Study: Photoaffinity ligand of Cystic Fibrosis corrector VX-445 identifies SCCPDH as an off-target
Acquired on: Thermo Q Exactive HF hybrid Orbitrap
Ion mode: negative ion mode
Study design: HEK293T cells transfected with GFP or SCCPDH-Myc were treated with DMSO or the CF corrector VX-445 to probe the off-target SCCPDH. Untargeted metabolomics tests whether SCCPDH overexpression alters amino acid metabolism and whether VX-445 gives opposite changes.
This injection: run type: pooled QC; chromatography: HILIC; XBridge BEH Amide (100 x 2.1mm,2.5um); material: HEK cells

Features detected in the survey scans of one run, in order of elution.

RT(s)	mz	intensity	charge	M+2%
89	412.988	2.7e4	-	-
89	275.114	2.7e4	-	-
89	527.035	2.6e4	-	-
89	400.988	2.4e4	-	-
90	599.321	1.6e5	1	-
90	307.112	1.0e5	-	-
90	399.009	8.4e4	-	-
90	226.801	8.0e4	-	-
90	367.003	7.3e4	-	-
90	524.300	6.6e4	-	-
90	381.019	6.6e4	-	-
90	334.997	6.4e4	-	-
90	349.013	6.3e4	-	-
90	597.306	6.2e4	-	-
90	115.039	6.0e4	-	-
90	199.007	5.9e4	-	-
90	171.012	5.3e4	-	-
90	394.997	3.6e4	-	-
90	362.992	3.0e4	-	-
90	267.009	2.9e4	-	-
90	123.901	2.6e4	-	-
90	522.284	2.5e4	-	-
91	121.029	5.0e4	-	-
91	145.086	3.5e4	-	-
92	126.904	8.3e4	-	-
93	201.076	7.5e4	-	-
93	240.911	3.4e4	-	-
93	164.835	3.3e4	-	-
94	160.841	9.5e4	-	-
94	162.838	9.3e4	-	-
95	165.019	1.2e5	-	-
95	145.050	2.3e5	-	-
95	143.071	9.8e4	-	-
95	157.050	4.0e4	-	-
95	101.060	2.8e4	-	-
95	115.920	2.6e4	-	-
96	106.040	8.5e4	-	-
96	98.025	2.4e4	-	-
99	140.985	2.4e4	-	-
99	401.042	2.3e4	-	-
99	117.055	2.2e5	1	-
99	241.989	3.4e4	-	-
100	131.071	2.2e5	1	-
100	101.024	1.9e5	-	-
100	790.599	3.8e4	-	-
100	700.530	3.3e4	-	-
100	355.002	3.1e4	-	-
100	369.035	2.9e4	-	-
101	245.103	1.7e5	1	-
101	805.582	9.4e4	1	-
101	355.020	6.9e4	-	-
101	831.597	4.7e4	-	-
101	487.021	4.4e4	-	-
101	421.012	3.7e4	-	-
101	417.018	3.3e4	-	-
101	335.014	3.0e4	-	-
101	798.610	3.0e4	-	-
101	537.019	2.9e4	-	-
101	204.989	2.7e4	-	-
102	164.035	7.4e4	-	-
102	323.014	7.4e4	-	-
102	351.008	5.9e4	-	-
102	165.055	3.2e4	-	-
102	223.020	3.1e4	-	-
102	279.007	2.4e4	-	-
102	224.995	2.3e4	-	-
103	134.046	8.9e4	-	-
103	241.010	7.6e4	-	-
103	716.525	7.1e4	1	-
103	742.541	7.0e4	1	-
103	415.021	4.2e4	-	-
103	469.030	4.1e4	-	-
103	365.006	3.5e4	-	-
103	419.032	3.3e4	-	-
103	185.962	2.9e4	-	-
103	495.009	2.6e4	-	-
103	804.578	1.8e5	-	-
103	73.029	1.0e5	-	-
103	830.594	6.7e4	-	-
103	172.097	4.2e4	-	-
103	332.999	3.9e4	-	-
103	832.607	3.4e4	-	-
103	337.011	2.9e4	-	-
104	273.017	6.5e4	-	-
104	455.014	5.4e4	-	-
104	215.092	4.7e4	-	-
104	337.029	4.3e4	-	-
104	744.556	4.2e4	-	-
104	71.014	3.4e4	-	-
104	429.000	2.7e4	-	-
104	565.012	2.3e4	-	-
104	387.026	6.0e4	-	-
104	303.007	3.7e4	-	-
104	203.092	3.5e4	-	-
104	257.005	3.4e4	-	-
104	353.024	3.2e4	-	-
104	95.025	3.0e4	-	-
104	269.005	2.7e4	-	-
104	479.034	2.5e4	-	-
104	234.983	2.3e4	-	-
104	209.004	5.1e4	-	-
104	231.081	5.0e4	-	-
104	219.087	3.7e4	-	-
104	243.087	2.8e4	-	-
104	367.020	2.7e4	-	-
104	391.289	2.6e4	-	-
104	397.030	2.5e4	-	-
104	173.045	2.4e4	-	-
105	187.061	1.5e5	-	-
105	129.019	9.9e4	-	-
105	199.007	5.6e4	-	-
105	243.078	5.4e4	-	-
105	319.002	5.3e4	-	-
105	87.045	5.0e4	-	-
105	125.060	4.2e4	-	-
105	186.998	4.0e4	-	-
105	353.005	3.9e4	-	-
105	197.093	3.0e4	-	-
105	449.024	2.9e4	-	-
105	273.098	2.8e4	-	-
105	256.985	2.7e4	-	-
105	745.559	2.7e4	-	-
105	427.021	2.7e4	-	-
105	255.026	2.6e4	-	-
105	762.567	2.5e4	-	-
106	83.025	1.9e5	-	-
106	503.194	9.3e4	1	-
106	146.057	8.3e4	-	-
106	405.017	5.8e4	-	-
106	267.010	5.4e4	-	-
106	782.640	5.0e4	1	-
106	336.993	4.8e4	-	-
106	231.087	4.4e4	-	-
106	299.016	4.4e4	-	-
106	473.005	4.0e4	-	-
106	323.107	3.9e4	-	-
106	363.028	3.6e4	-	-
106	315.008	3.4e4	-	-
106	447.009	3.1e4	-	-
106	197.003	3.1e4	-	-
106	205.009	3.0e4	-	-
106	142.992	3.0e4	-	-
106	272.997	3.0e4	-	-
106	485.006	2.7e4	-	-
106	437.006	2.5e4	-	-
106	171.007	2.5e4	-	-
106	509.025	2.4e4	-	-
106	569.025	2.4e4	-	-
106	345.018	1.1e5	-	-
106	171.012	1.0e5	-	-
106	553.213	9.8e4	1	-
106	747.567	9.2e4	1	-
106	202.087	8.3e4	-	-
106	82.954	7.7e4	-	-
106	317.006	7.3e4	-	-
106	285.000	6.5e4	-	-
106	432.027	5.7e4	-	-
106	465.018	4.9e4	-	-
106	152.996	4.7e4	-	-
106	283.067	4.6e4	-	-
106	124.991	4.6e4	-	-
106	451.003	4.3e4	-	-
106	526.165	4.1e4	-	-
106	229.071	4.0e4	-	-
106	302.985	3.8e4	-	-
106	232.931	3.8e4	-	-
106	286.996	3.7e4	-	-
106	514.180	3.6e4	-	-
106	246.044	3.5e4	-	-
106	408.993	3.5e4	-	-
106	99.045	3.3e4	-	-
106	361.011	3.0e4	-	-
106	433.031	2.9e4	-	-
106	164.996	2.8e4	-	-
106	212.997	2.6e4	-	-
106	136.964	2.5e4	-	-
106	311.014	2.5e4	-	-
106	545.006	2.5e4	-	-
107	115.003	9.0e4	-	-
107	506.289	8.9e4	-	-
107	331.022	4.6e4	-	-
107	791.216	4.5e4	-	-
107	211.105	4.2e4	-	-
107	246.082	3.8e4	-	-
107	308.089	3.7e4	-	-
107	246.091	3.5e4	-	-
107	84.951	3.4e4	-	-
107	759.278	3.4e4	-	-
107	96.960	3.2e4	-	-
107	528.273	3.1e4	-	-
107	793.216	3.1e4	-	-
107	343.070	3.1e4	-	-
107	235.004	3.0e4	-	-
107	229.009	2.5e4	-	-
107	557.025	2.4e4	-	-
107	117.928	2.4e4	-	-
107	499.022	2.3e4	-	-
108	187.941	9.0e4	-	-
108	313.081	9.0e4	-	-
108	180.988	4.5e4	-	-
108	267.076	4.5e4	-	-
108	403.002	3.4e4	-	-
108	391.023	3.3e4	-	-
108	346.996	3.2e4	-	-
108	252.994	3.1e4	-	-
108	399.026	2.9e4	-	-
108	501.000	2.5e4	-	-
108	281.070	1.2e5	-	-
108	513.176	1.2e5	-	-
108	247.097	8.8e4	-	-
108	180.033	3.6e4	-	-
108	439.003	3.4e4	-	-
108	395.015	2.8e4	-	-
108	393.000	2.6e4	-	-
108	523.003	2.4e4	-	-
109	375.156	3.8e4	-	-
109	453.018	3.6e4	-	-
109	153.981	3.4e4	-	-
109	447.028	3.4e4	-	-
109	96.969	3.1e4	-	-
109	359.015	2.7e4	-	-
109	438.167	7.7e4	1	-
109	136.862	6.8e4	-	-
109	445.012	4.1e4	-	-
109	289.012	3.7e4	-	-
109	301.012	3.6e4	-	-
109	397.012	3.5e4	-	-
109	128.996	3.3e4	-	-
109	529.031	3.0e4	-	-
109	501.037	2.9e4	-	-
109	497.006	2.8e4	-	-
109	465.000	2.5e4	-	-
109	459.028	2.5e4	-	-
109	533.006	2.4e4	-	-
109	226.987	2.3e4	-	-
109	277.010	2.3e4	-	-
109	74.025	3.9e4	-	-
109	204.981	3.5e4	-	-
109	515.015	3.4e4	-	-
109	420.993	2.4e4	-	-
110	489.000	2.6e4	-	-
110	314.990	2.3e4	-	-
110	354.052	6.1e4	-	-
110	485.025	2.7e4	-	-
110	170.045	4.0e4	-	-
110	173.002	2.5e4	-	-
111	298.996	3.1e4	-	-
111	463.003	2.9e4	-	-
111	160.841	6.4e4	-	-
111	164.835	2.4e4	-	-
111	511.022	2.3e4	-	-
112	106.040	6.2e4	-	-
112	215.005	3.2e4	-	-
112	189.076	2.9e4	-	-
112	162.838	6.2e4	-	-
112	197.043	2.4e4	-	-
112	144.066	6.0e4	-	-
112	168.999	4.5e4	-	-
112	110.975	1.9e5	-	-
112	173.045	4.8e4	-	-
112	214.033	2.4e4	-	-
113	189.858	1.1e5	-	-
113	141.867	6.8e4	-	-
113	342.088	5.0e4	-	-
113	187.860	1.6e5	-	-
113	195.810	6.3e4	-	-
113	143.864	3.4e4	-	-
113	197.807	7.9e4	-	-
113	199.805	4.0e4	-	-
114	73.029	1.5e5	-	-
114	222.830	2.5e4	-	-
114	224.827	2.4e4	-	-
115	137.034	9.8e4	-	-
116	99.009	1.8e5	-	-
116	171.066	1.4e5	-	-
116	158.082	1.2e5	-	-
116	236.093	1.1e5	-	-
116	233.934	9.2e4	-	-
116	178.050	8.1e4	-	-
116	216.944	6.9e4	-	-
116	296.930	4.7e4	-	-
116	201.997	4.6e4	-	-
116	146.987	4.5e4	-	-
116	483.009	4.0e4	-	-
116	302.991	3.3e4	-	-
116	254.990	3.0e4	-	-
116	208.984	2.7e4	-	-
116	369.018	2.6e4	-	-
116	338.989	2.6e4	-	-
116	300.926	2.5e4	-	-
116	431.033	2.4e4	-	-
116	525.019	2.4e4	-	-
116	185.006	2.4e4	-	-
116	298.930	7.4e4	-	-
116	127.076	4.3e4	-	-
116	241.884	3.8e4	-	-
116	501.019	3.1e4	-	-
116	529.012	2.3e4	-	-
118	115.920	3.0e4	-	-
118	252.994	2.9e4	-	-
118	551.035	2.8e4	-	-
118	209.949	2.4e4	-	-
118	248.922	9.3e4	-	-
118	165.019	8.4e4	-	-
118	159.886	6.2e4	-	-
118	161.884	4.6e4	-	-
118	295.922	3.0e4	-	-
118	821.568	3.0e4	-	-
118	312.993	2.4e4	-	-
119	93.046	1.6e5	-	-
119	161.913	9.0e4	-	-
119	545.025	3.1e4	-	-
119	244.897	1.9e5	-	-
119	249.849	3.1e4	-	-
119	134.894	3.0e4	-	-
119	503.016	2.5e4	-	-
119	276.867	2.4e4	-	-
120	149.912	5.6e4	-	-
120	336.879	3.4e4	-	-
120	186.905	3.2e4	-	-
120	265.912	2.9e4	-	-
120	354.984	2.4e4	-	-
121	213.916	7.3e4	-	-
121	497.168	6.6e4	1	-
121	247.899	5.9e4	-	-
121	243.884	5.6e4	-	-
121	389.006	4.3e4	-	-
121	243.888	3.1e4	-	-
121	199.901	2.4e4	-	-
121	193.910	5.3e4	-	-
121	231.943	4.8e4	-	-
121	157.050	3.0e4	-	-
122	316.921	3.1e4	-	-
122	124.983	2.5e4	-	-
122	170.883	4.2e4	-	-
122	224.908	3.4e4	-	-
122	207.918	2.8e4	-	-
122	438.026	2.7e4	-	-
123	106.040	1.7e5	-	-
123	590.381	5.8e4	1	-
123	248.080	3.9e4	-	-
123	310.967	4.5e4	-	-
124	124.890	3.9e4	-	-
124	186.897	2.6e4	-	-
124	122.893	1.2e5	-	-
124	212.884	4.1e4	-	-
124	216.877	2.0e5	-	-
124	168.886	1.3e5	-	-
125	181.050	1.4e5	-	-
126	187.860	1.2e5	-	-
127	132.867	2.0e5	-	-
127	134.864	1.5e5	-	-
127	189.858	6.8e4	-	-
127	400.014	5.2e4	-	-
127	398.014	4.0e4	-	-
127	402.009	2.6e4	-	-
127	199.805	2.6e4	-	-
127	197.807	5.3e4	-	-
127	370.995	3.9e4	-	-
127	322.077	3.3e4	-	-
127	130.050	2.5e4	-	-
127	106.041	1.1e5	-	-
127	303.081	6.6e4	-	-
127	141.867	4.3e4	-	-
127	353.102	2.7e4	-	-
128	188.092	1.7e5	1	-
128	103.040	1.5e5	-	-
128	437.214	1.3e5	1	-
128	307.096	4.3e4	-	-
128	333.092	4.1e4	-	-
128	332.097	3.7e4	-	-
128	286.091	5.7e4	-	-
128	146.081	4.4e4	-	-
128	88.040	4.4e4	-	-
128	80.965	3.9e4	-	-
128	445.200	3.3e4	-	-
128	152.116	3.2e4	-	-
130	288.107	8.7e4	-	-
130	332.113	7.4e4	-	-
130	243.103	7.3e4	-	-
130	87.009	5.7e4	-	-
130	129.036	3.5e4	-	-
130	318.028	2.8e4	-	-
130	331.117	4.6e4	-	-
130	287.110	4.4e4	-	-
130	160.935	4.4e4	-	-
130	216.054	3.4e4	-	-
132	135.010	1.3e5	-	-
132	217.050	3.9e4	-	-
132	133.008	3.7e4	-	-
132	300.904	3.5e4	-	-
132	88.009	2.8e4	-	-
134	176.038	1.7e5	1	-
134	157.015	9.9e4	-	-
134	151.022	7.8e4	-	-
134	217.034	7.0e4	-	-
134	306.045	3.8e4	-	-
134	103.024	3.8e4	-	-
134	277.016	3.7e4	-	-
134	98.061	3.1e4	-	-
